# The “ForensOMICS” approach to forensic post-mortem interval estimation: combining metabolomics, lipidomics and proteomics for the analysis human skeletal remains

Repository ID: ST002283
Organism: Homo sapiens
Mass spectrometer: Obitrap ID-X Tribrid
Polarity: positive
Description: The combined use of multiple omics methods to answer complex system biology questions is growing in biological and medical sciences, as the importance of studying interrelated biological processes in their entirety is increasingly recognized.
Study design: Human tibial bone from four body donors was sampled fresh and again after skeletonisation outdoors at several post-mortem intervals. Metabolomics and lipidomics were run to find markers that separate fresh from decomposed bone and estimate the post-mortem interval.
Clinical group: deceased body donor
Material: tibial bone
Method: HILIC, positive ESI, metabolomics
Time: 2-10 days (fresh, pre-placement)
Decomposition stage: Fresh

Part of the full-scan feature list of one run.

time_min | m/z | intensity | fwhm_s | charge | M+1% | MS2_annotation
2.64 | 476.306 | 6.2e6 | 3 | 1 | 24 |
2.64 | 344.227 | 6.0e6 | 3 | 1 | 16 |
2.64 | 283.174 | 4.9e6 | 3 | 1 | 10 |
2.64 | 327.201 | 2.7e6 | 3 | 1 | 15 |
2.64 | 300.201 | 2.3e6 | 3 | 1 | 14 |
2.64 | 371.227 | 1.1e6 | 3 | 1 | 13 |
2.64 | 294.105 | 5.2e5 | 3 | - | - |
2.64 | 415.254 | 4.4e5 | 3 | - | - |
2.65 | 195.122 | 1.5e7 | 3 | 1 | 9 |
2.65 | 239.148 | 7.7e6 | 3 | 1 | 11 |
2.65 | 520.331 | 4.9e6 | 3 | 1 | 27 |
2.65 | 564.358 | 4.0e6 | 3 | 1 | 27 |
2.65 | 608.384 | 2.7e6 | 3 | 1 | 27 |
2.65 | 217.104 | 2.5e6 | 3 | 1 | 7 |
2.65 | 652.410 | 2.0e6 | 3 | 1 | 33 |
2.65 | 696.436 | 1.6e6 | 4 | 1 | 37 |
2.65 | 133.086 | 1.5e6 | 3 | - | - |
2.65 | 530.183 | 1.4e6 | 3 | 1 | 27 |
2.65 | 393.209 | 1.2e6 | 3 | 1 | 18 |
2.65 | 349.183 | 1.0e6 | 3 | 1 | 21 |
2.65 | 437.235 | 1.0e6 | 3 | 1 | 15 |
2.65 | 594.145 | 9.6e5 | 3 | 1 | 27 |
2.65 | 740.462 | 8.4e5 | 5 | 1 | 46 |
2.65 | 305.156 | 8.4e5 | 3 | - | - |
2.65 | 659.982 | 8.2e5 | 7 | - | - |
2.65 | 177.112 | 8.1e5 | 3 | - | - |
2.65 | 261.130 | 6.8e5 | 3 | - | - |
2.65 | 139.135 | 6.3e5 | 4 | - | - |
2.65 | 481.261 | 6.1e5 | 3 | 1 | 27 |
2.65 | 525.287 | 4.8e5 | 3 | 1 | 17 |
2.65 | 408.168 | 4.2e5 | 4 | 1 | 22 |
2.65 | 256.175 | 3.8e5 | 3 | - | - |
2.65 | 160.169 | 9.6e5 | 4 | 1 | 12 | C9H22NO+
2.65 | 240.180 | 5.1e5 | 4 | - | - |
2.68 | 401.262 | 6.2e5 | 4 | 2 | 46 |
2.69 | 423.275 | 8.0e5 | 4 | 2 | 39 |
2.69 | 784.488 | 4.4e5 | 5 | - | - |
2.69 | 130.159 | 5.8e6 | 4 | 1 | 9 |
2.69 | 467.300 | 1.2e6 | 4 | 2 | 49 |
2.69 | 445.288 | 1.2e6 | 3 | 2 | 30 |
